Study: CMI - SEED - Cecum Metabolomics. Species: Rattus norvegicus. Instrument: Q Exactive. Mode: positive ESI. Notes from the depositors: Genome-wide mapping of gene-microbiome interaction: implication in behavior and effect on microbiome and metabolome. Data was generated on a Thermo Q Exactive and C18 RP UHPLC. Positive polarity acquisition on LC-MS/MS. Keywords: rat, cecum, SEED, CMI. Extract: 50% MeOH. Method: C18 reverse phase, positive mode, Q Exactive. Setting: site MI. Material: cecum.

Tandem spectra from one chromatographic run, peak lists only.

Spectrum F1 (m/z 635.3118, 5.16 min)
x <- c(349.143, 367.154, 331.134, 224.060, 350.148, 343.140, 510.227, 456.215, 385.144, 242.069, 164.047, 368.157, 529.932, 367.291, 53.917)
intensity <- c(999, 263, 229, 209, 112, 105, 82, 78, 47, 39, 36, 28, 26, 22, 17)

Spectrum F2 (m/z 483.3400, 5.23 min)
x <- c(483.345, 413.305, 429.110, 216.190, 66.036, 226.097, 248.810, 306.087)
intensity <- c(999, 145, 39, 35, 33, 30, 30, 29)

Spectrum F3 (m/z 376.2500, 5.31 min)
x <- c(376.252, 357.274, 147.116, 95.085, 107.085, 205.060, 130.919, 149.132, 353.202, 196.239, 113.900, 235.812, 71.046, 54.024)
intensity <- c(999, 152, 101, 99, 95, 91, 86, 86, 83, 82, 82, 80, 71, 66)

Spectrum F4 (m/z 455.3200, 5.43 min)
x <- c(414.269, 413.266, 415.275, 455.314, 109.101, 119.085, 161.133, 133.101, 451.352, 185.134, 233.154, 147.116, 398.869, 175.147, 265.707, 223.751, 145.101, 135.118, 59.059, 68.975)
intensity <- c(999, 695, 118, 82, 31, 30, 29, 27, 24, 23, 22, 21, 20, 20, 19, 19, 17, 16, 15, 14)

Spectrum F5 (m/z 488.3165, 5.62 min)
x <- c(488.315, 162.112, 325.163, 112.019, 219.796, 60.930, 162.942, 263.031)
intensity <- c(999, 271, 34, 30, 29, 29, 29, 28)

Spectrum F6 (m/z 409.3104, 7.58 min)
x <- c(409.308, 112.999, 86.097, 169.027, 104.886, 53.968)
intensity <- c(999, 71, 57, 56, 56, 38)

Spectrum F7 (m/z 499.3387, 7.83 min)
x <- c(499.337, 80.948, 73.939, 71.035)
intensity <- c(999, 376, 43, 41)

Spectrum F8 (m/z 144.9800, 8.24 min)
x <- c(121.966, 62.929, 103.955, 144.982, 120.965)
intensity <- c(999, 193, 137, 32, 21)

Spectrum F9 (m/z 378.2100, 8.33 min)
x <- c(337.182, 355.193, 335.166, 338.183, 356.195, 86.097, 333.152, 165.034, 148.136, 88.022, 86.896, 50.953)
intensity <- c(999, 611, 393, 128, 72, 48, 46, 36, 33, 32, 29, 26)

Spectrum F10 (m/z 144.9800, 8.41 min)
x <- c(121.966, 62.929, 103.955, 144.982, 120.964)
intensity <- c(999, 181, 121, 43, 11)

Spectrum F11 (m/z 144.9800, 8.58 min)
x <- c(121.966, 62.929, 103.956, 144.982, 120.965)
intensity <- c(999, 207, 135, 44, 16)

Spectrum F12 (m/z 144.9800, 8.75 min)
x <- c(121.966, 62.929, 103.956, 144.982)
intensity <- c(999, 185, 131, 50)

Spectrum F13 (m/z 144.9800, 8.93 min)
x <- c(121.966, 62.929, 103.955, 144.982, 120.965)
intensity <- c(999, 210, 134, 45, 18)

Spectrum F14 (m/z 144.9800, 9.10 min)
x <- c(121.966, 62.929, 103.956, 144.982, 120.965)
intensity <- c(999, 213, 127, 50, 23)

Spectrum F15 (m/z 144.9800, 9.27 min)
x <- c(121.966, 62.929, 103.955, 144.982, 120.965)
intensity <- c(999, 207, 143, 44, 25)

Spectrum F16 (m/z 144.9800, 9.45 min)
x <- c(121.966, 62.929, 103.955, 144.982, 120.965)
intensity <- c(999, 185, 131, 36, 17)

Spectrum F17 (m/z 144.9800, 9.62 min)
x <- c(121.966, 62.929, 103.955, 120.965, 144.982)
intensity <- c(999, 201, 106, 60, 55)

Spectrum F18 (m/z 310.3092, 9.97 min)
x <- c(310.308, 246.976, 264.987, 160.966, 245.985, 263.995, 244.980, 142.955, 188.839, 228.087, 116.844, 298.872)
intensity <- c(999, 431, 110, 74, 70, 68, 51, 49, 47, 47, 44, 42)

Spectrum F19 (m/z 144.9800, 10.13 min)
x <- c(121.966, 62.929, 103.956, 144.983, 120.964)
intensity <- c(999, 146, 123, 29, 13)

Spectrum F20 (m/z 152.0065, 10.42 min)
x <- c(88.004, 97.009, 67.026, 50.037)
intensity <- c(999, 561, 102, 86)

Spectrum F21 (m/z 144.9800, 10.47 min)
x <- c(121.966, 62.929, 103.956, 144.982)
intensity <- c(999, 215, 106, 14)

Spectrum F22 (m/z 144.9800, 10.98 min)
x <- c(121.966, 62.929, 103.955, 144.982, 83.049)
intensity <- c(999, 183, 128, 24, 15)

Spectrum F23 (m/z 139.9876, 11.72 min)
x <- c(116.972, 57.935, 56.050, 98.961, 139.988, 72.937, 98.071, 99.055, 111.092, 98.060, 97.076, 70.065)
intensity <- c(999, 163, 87, 81, 50, 22, 21, 13, 13, 13, 12, 11)

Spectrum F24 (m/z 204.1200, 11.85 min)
x <- c(113.964, 131.974, 112.967, 72.937, 154.990, 122.071, 130.977, 90.948, 163.098, 187.098, 71.940, 111.968, 146.071, 121.956)
intensity <- c(999, 351, 100, 78, 77, 42, 33, 26, 23, 16, 14, 12, 11, 11)
